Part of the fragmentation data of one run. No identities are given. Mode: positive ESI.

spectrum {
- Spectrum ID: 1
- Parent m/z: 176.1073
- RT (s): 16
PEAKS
(70.0716 100)
(71.0743 3)
(86.0654 3)
(98.0664 10)
(113.0761 45)
(114.0594 5)
(116.0757 13)
(130.1024 6)
(159.0818 12)
}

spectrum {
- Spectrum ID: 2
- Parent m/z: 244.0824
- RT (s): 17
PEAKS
(84.0877 30)
(108.9683 16)
(112.0557 12)
(116.0759 11)
(126.9791 27)
(135.0042 11)
(144.9877 25)
(154.9728 14)
(155.0715 19)
(162.9980 100)
(163.9997 21)
(164.9962 29)
(170.0805 16)
(172.9815 22)
(173.9826 15)
(182.9677 13)
(190.1077 33)
(190.9930 84)
(191.0924 21)
(191.9923 21)
(192.9910 28)
(195.0421 15)
(200.9789 21)
(202.9749 14)
(218.9867 81)
(219.9897 18)
(220.9847 46)
(234.0982 13)
}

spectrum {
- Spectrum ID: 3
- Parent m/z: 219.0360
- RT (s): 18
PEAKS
(83.0049 5)
(101.0140 68)
(102.0150 7)
(103.0106 9)
(111.0097 14)
(113.0134 12)
(119.0239 98)
(120.0257 11)
(121.0199 6)
(123.0098 6)
(129.0081 98)
(130.0093 8)
(131.0244 41)
(133.0224 6)
(137.0341 25)
(143.0236 29)
(144.0329 6)
(144.9887 5)
(147.0186 100)
(148.0214 8)
(149.0202 10)
(155.0252 9)
(159.0171 6)
(161.0343 24)
(162.9988 18)
(173.0332 10)
(189.0385 6)
(190.9922 11)
}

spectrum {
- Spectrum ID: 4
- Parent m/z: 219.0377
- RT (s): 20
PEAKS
(83.0049 9)
(84.9660 10)
(101.0135 66)
(102.0161 11)
(103.0102 9)
(111.0097 10)
(113.0129 17)
(119.0237 72)
(120.0254 7)
(121.0217 9)
(129.0083 71)
(131.0092 11)
(131.0231 24)
(137.0343 20)
(143.0234 33)
(144.9883 12)
(147.0184 100)
(148.0200 9)
(149.0189 15)
(155.0226 11)
(159.0177 11)
(161.0339 23)
(162.9988 21)
(164.9971 8)
(173.0348 13)
(189.0428 8)
(190.9931 13)
(192.9920 7)
}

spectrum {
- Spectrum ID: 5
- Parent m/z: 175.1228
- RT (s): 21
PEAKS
(68.9879 4)
(70.0716 100)
(71.0737 4)
(84.0865 5)
(84.9658 16)
(86.9990 7)
(87.0496 5)
(98.0653 13)
(98.9817 5)
(101.0125 5)
(105.0089 11)
(113.0141 7)
(113.0756 30)
(114.0626 6)
(115.0287 5)
(116.0759 14)
(119.0245 10)
(121.0420 5)
(124.0242 4)
(128.0744 4)
(130.1026 17)
(131.0074 9)
(131.0216 9)
(137.0341 4)
(149.0156 7)
(149.0331 7)
(159.0806 7)
(160.0484 4)
}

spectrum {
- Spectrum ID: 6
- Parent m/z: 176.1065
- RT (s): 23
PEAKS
(70.0718 100)
(71.0576 4)
(71.0741 7)
(72.0875 4)
(84.0873 5)
(84.9662 11)
(86.9996 9)
(88.9574 7)
(96.0504 4)
(98.0654 12)
(98.9814 4)
(101.0123 4)
(105.0086 5)
(107.0089 4)
(112.0803 4)
(113.0127 5)
(113.0761 42)
(114.0613 4)
(116.0744 12)
(119.0223 6)
(120.0243 6)
(130.1017 13)
(131.0076 7)
(131.0218 8)
(149.0373 8)
(159.0829 12)
(163.9959 4)
(173.0018 4)
}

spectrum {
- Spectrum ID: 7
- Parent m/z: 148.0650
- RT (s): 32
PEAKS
(61.0182 5)
(65.0466 7)
(84.0504 86)
(84.0869 100)
(85.0928 14)
(86.9983 15)
(91.0585 22)
(96.9933 5)
(100.1177 10)
(105.0093 10)
(106.0654 4)
(119.0536 9)
(123.0169 5)
}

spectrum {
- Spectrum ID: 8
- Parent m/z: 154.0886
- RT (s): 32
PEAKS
(81.0150 10)
(82.0457 10)
(83.0662 7)
(84.0871 5)
(86.9981 5)
(88.9958 8)
(95.0652 10)
(105.0087 5)
(107.0051 5)
(110.0403 100)
(110.0749 7)
(111.0412 13)
(128.0510 7)
(135.0356 18)
(136.0188 32)
(137.0241 7)
}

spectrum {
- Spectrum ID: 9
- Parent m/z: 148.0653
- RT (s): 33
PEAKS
(61.0168 5)
(68.9884 4)
(84.0501 66)
(84.0865 100)
(85.0353 4)
(85.0511 5)
(85.0879 9)
(86.9986 4)
(91.0606 12)
(100.0295 4)
(100.1179 5)
(105.0100 5)
(119.0546 6)
(135.0349 4)
}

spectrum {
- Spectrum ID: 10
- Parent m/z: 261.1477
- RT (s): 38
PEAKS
(72.0884 6)
(84.0508 15)
(84.0864 64)
(85.0358 6)
(86.1025 100)
(87.1055 5)
(98.9815 7)
(100.0260 9)
(110.0763 7)
(112.0529 5)
(130.0544 19)
(130.0905 12)
(132.1068 51)
(136.0792 7)
(142.0553 6)
(147.0138 6)
(147.0794 5)
(147.1186 6)
(148.0686 6)
(166.0727 6)
(170.0863 6)
(195.1155 6)
(200.1349 11)
(213.1263 11)
(215.1405 11)
(246.0939 8)
(254.0621 13)
(261.1508 9)
}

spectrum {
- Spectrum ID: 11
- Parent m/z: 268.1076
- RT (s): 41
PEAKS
(84.0872 6)
(110.0387 6)
(110.0769 13)
(122.0757 8)
(135.0352 7)
(136.0666 100)
(137.0521 9)
(137.1120 29)
(150.0598 14)
(150.1195 3)
(152.0614 86)
(153.0451 11)
(153.0639 6)
(162.0612 3)
(165.0573 4)
(198.9843 3)
(205.1749 8)
(221.1689 41)
(222.1708 6)
(244.0239 6)
(266.1898 17)
}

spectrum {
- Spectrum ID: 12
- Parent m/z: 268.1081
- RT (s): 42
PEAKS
(84.0861 6)
(110.0773 7)
(135.0355 8)
(136.0666 100)
(137.0535 4)
(137.0658 4)
(137.1125 32)
(150.0600 6)
(152.0614 79)
(153.0454 11)
(165.0615 3)
(198.0198 4)
(205.1744 3)
(221.1697 32)
(222.1718 4)
(266.1905 10)
}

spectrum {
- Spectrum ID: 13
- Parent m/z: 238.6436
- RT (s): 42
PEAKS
(72.0878 7)
(84.0508 16)
(84.0872 62)
(86.1021 17)
(91.0601 10)
(98.0657 6)
(98.9807 7)
(102.0593 7)
(111.0895 7)
(119.0536 22)
(123.0501 43)
(128.0543 10)
(129.1056 8)
(130.0925 31)
(131.0215 6)
(132.0496 7)
(135.0942 6)
(136.0800 100)
(137.0817 9)
(146.0624 21)
(147.0480 8)
(147.1170 19)
(150.0602 38)
(162.0601 16)
(165.0579 17)
(175.1253 8)
(179.0593 8)
(205.0551 6)
}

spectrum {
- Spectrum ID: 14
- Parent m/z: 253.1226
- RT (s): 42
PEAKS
(84.0514 3)
(84.0866 12)
(95.0662 3)
(102.0576 3)
(110.0751 8)
(118.0694 8)
(119.0535 4)
(120.0849 5)
(123.0490 13)
(129.1063 5)
(130.0910 11)
(136.0683 36)
(136.0778 30)
(137.0506 100)
(139.0555 3)
(147.0481 5)
(148.0660 4)
(149.0773 5)
(161.0757 5)
(162.0575 4)
(162.0808 5)
(165.0602 10)
(182.0835 4)
(188.0614 3)
(192.0563 4)
(201.0220 6)
(219.0330 3)
(234.9558 9)
}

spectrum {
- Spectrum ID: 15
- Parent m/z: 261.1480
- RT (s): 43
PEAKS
(69.0773 9)
(72.0899 8)
(84.0510 23)
(84.0870 65)
(86.1026 100)
(98.9819 6)
(110.0782 9)
(116.0760 5)
(129.1074 15)
(130.0557 20)
(130.0908 20)
(136.0812 10)
(144.0702 11)
(147.1189 10)
(148.0632 17)
(149.0477 5)
(156.0685 5)
(157.0784 9)
(160.0891 6)
(162.0550 5)
(166.0757 22)
(167.0290 5)
(174.1056 6)
(195.1183 6)
(200.1306 17)
(238.0072 5)
(246.0901 30)
(254.0600 7)
}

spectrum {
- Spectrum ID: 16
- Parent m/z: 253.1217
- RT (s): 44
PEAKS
(84.0501 4)
(84.0872 11)
(86.1024 4)
(91.0593 3)
(110.0380 4)
(110.0767 4)
(118.0670 3)
(119.0544 9)
(120.0858 11)
(123.0494 10)
(124.0813 4)
(136.0685 43)
(137.0505 100)
(138.0523 3)
(139.0560 4)
(144.0506 5)
(147.0494 6)
(149.0744 4)
(161.0750 6)
(162.0612 5)
(162.0811 5)
(163.0549 5)
(165.0593 20)
(192.0524 4)
(193.0660 5)
(207.0817 3)
(234.9551 8)
}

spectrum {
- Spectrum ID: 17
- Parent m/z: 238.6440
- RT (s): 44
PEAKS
(70.0715 6)
(84.0504 16)
(84.0869 32)
(86.1017 10)
(91.0607 15)
(95.0529 9)
(102.0602 7)
(110.0745 8)
(119.0548 38)
(123.0497 24)
(124.0502 6)
(126.0604 6)
(129.1068 8)
(130.0718 9)
(130.0910 28)
(134.0626 6)
(136.0803 100)
(137.0823 8)
(146.0651 14)
(147.0491 10)
(147.1177 16)
(150.0600 24)
(162.0600 14)
(165.0580 20)
(178.0538 7)
(179.0600 13)
(182.0833 7)
(203.9413 8)
}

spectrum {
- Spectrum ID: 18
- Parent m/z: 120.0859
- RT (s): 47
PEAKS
(77.0449 33)
(91.0603 36)
(92.0641 5)
(95.0548 22)
(102.0530 6)
(103.0595 100)
(104.0627 10)
(105.0500 74)
(106.0540 4)
(118.0700 13)
(120.0849 17)
}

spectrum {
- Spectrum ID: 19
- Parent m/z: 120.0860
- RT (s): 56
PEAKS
(77.0447 27)
(80.0570 3)
(91.0600 44)
(95.0545 30)
(102.0527 11)
(103.0598 100)
(104.0630 11)
(105.0501 83)
(106.0524 5)
(118.0706 10)
(120.0862 20)
}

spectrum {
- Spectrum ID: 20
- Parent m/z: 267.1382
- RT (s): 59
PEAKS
(84.0861 8)
(98.9810 8)
(100.0823 5)
(103.0583 9)
(110.0393 8)
(110.0744 8)
(119.0553 3)
(120.0518 5)
(120.0859 100)
(121.0890 6)
(121.1094 3)
(123.0492 10)
(130.0949 4)
(134.0621 4)
(135.0345 6)
(136.0612 4)
(137.1106 4)
(147.1156 3)
(149.0126 4)
(149.0657 5)
(150.0588 5)
(150.0808 9)
(152.0616 38)
(153.0451 33)
(154.0304 6)
(166.0916 6)
(176.0219 3)
(234.9547 4)
}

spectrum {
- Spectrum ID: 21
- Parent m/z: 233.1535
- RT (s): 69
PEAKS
(74.0672 100)
(84.0505 7)
(84.0873 20)
(86.1025 85)
(91.0577 6)
(107.0565 6)
(110.0748 8)
(130.0928 7)
(132.1077 43)
(142.1277 7)
(158.9368 7)
(160.9134 5)
(161.0169 5)
(168.9286 5)
(169.1387 6)
(187.1487 14)
(198.9285 6)
(216.9464 11)
}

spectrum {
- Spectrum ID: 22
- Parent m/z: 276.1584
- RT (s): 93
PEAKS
(84.9663 5)
(86.1027 15)
(107.0526 5)
(110.0793 4)
(132.1071 13)
(134.9465 4)
(143.1227 6)
(146.0613 6)
(174.0157 3)
(189.1288 6)
(198.9343 8)
(213.9263 3)
(216.9441 17)
(234.9546 100)
(235.9548 12)
(236.9512 7)
(248.9521 3)
(252.9663 23)
(266.9486 5)
}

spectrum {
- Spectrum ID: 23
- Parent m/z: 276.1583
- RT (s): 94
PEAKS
(84.0513 5)
(84.9638 6)
(86.1023 16)
(107.0536 5)
(128.0070 9)
(132.1073 26)
(143.1219 15)
(146.0180 6)
(169.9387 5)
(198.9342 16)
(203.9386 7)
(216.9447 31)
(234.9555 100)
(235.9556 19)
(236.9497 6)
(252.9655 27)
(253.9658 5)
}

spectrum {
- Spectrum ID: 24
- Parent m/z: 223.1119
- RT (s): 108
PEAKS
(70.0717 3)
(93.0767 3)
(103.0606 13)
(104.0592 4)
(120.0860 100)
(121.0694 3)
(121.0891 10)
(131.0547 4)
(134.9459 5)
(149.0154 4)
(166.0913 6)
(170.9680 3)
(174.9892 10)
(176.9851 5)
(184.9724 4)
(194.9962 4)
}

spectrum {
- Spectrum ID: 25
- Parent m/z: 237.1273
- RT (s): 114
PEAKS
(103.0585 6)
(107.0543 22)
(110.0760 5)
(120.0855 55)
(132.0854 5)
(147.1174 5)
(149.0640 10)
(166.0897 11)
(167.9227 8)
(168.9292 7)
(168.9807 4)
(169.9395 8)
(183.9162 12)
(185.9340 7)
(198.9315 15)
(201.9284 8)
(203.9412 12)
(213.9297 6)
(216.9447 24)
(218.9398 5)
(220.1316 5)
(234.9546 100)
}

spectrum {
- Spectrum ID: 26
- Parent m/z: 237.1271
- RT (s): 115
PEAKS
(84.0887 7)
(103.0608 11)
(105.0733 5)
(107.0552 23)
(120.0865 87)
(121.0892 7)
(130.0904 6)
(166.0910 18)
(167.9202 8)
(168.9303 12)
(168.9781 9)
(169.9371 11)
(183.9162 10)
(185.9329 10)
(186.9413 10)
(198.9363 32)
(199.9374 5)
(200.9331 5)
(203.9417 7)
(213.9342 6)
(216.9407 22)
(218.9402 6)
(234.9539 100)
}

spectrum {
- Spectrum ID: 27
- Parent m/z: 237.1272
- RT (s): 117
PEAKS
(70.0718 4)
(84.9659 7)
(93.0757 5)
(103.0603 8)
(107.0532 16)
(120.0859 88)
(121.0876 6)
(160.0442 4)
(166.0908 15)
(167.9214 6)
(168.9293 6)
(169.9359 7)
(174.9893 4)
(184.9758 5)
(185.9304 8)
(186.9399 6)
(198.9346 18)
(201.9339 4)
(203.9438 11)
(204.9501 5)
(213.9248 9)
(216.9454 19)
(234.9545 100)
}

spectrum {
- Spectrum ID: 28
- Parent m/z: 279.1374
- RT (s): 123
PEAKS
(70.0714 6)
(91.0595 15)
(100.0803 5)
(116.0759 20)
(118.0710 4)
(118.0913 5)
(119.0543 21)
(120.0841 4)
(123.0841 5)
(136.0803 100)
(137.0852 6)
(235.9563 7)
}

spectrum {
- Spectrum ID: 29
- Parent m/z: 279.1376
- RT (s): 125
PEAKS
(70.0714 8)
(91.0601 22)
(100.0819 10)
(114.0603 3)
(116.0761 26)
(118.0904 6)
(119.0547 21)
(120.0873 4)
(123.0837 6)
(136.0809 100)
(137.0819 4)
(235.9512 5)
(236.9524 5)
}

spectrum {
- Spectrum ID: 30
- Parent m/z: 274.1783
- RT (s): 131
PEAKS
(84.0873 8)
(84.9665 5)
(86.1013 4)
(100.0835 4)
(105.0508 4)
(107.0546 5)
(115.0945 4)
(116.0767 8)
(118.0943 4)
(121.0725 5)
(126.0274 7)
(129.1063 4)
(130.0894 4)
(149.0637 7)
(198.9339 13)
(206.9985 4)
(216.9454 23)
(234.9548 100)
(235.9538 5)
(252.9650 31)
}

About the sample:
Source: Mus musculus
Acquired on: impact
Study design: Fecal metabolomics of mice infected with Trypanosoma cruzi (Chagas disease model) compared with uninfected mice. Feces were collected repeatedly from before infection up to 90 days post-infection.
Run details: treatment: Trypanosoma cruzi infection (CL+Luc); time: day 14 post-infection; health: Chagas disease (infected); latitude and longitude as deposited: 32.84 N, 117.26 W; method: LC-MS C18 positive ESI, maXis Impact; infection phase: post; material: feces; extract: 50% methanol
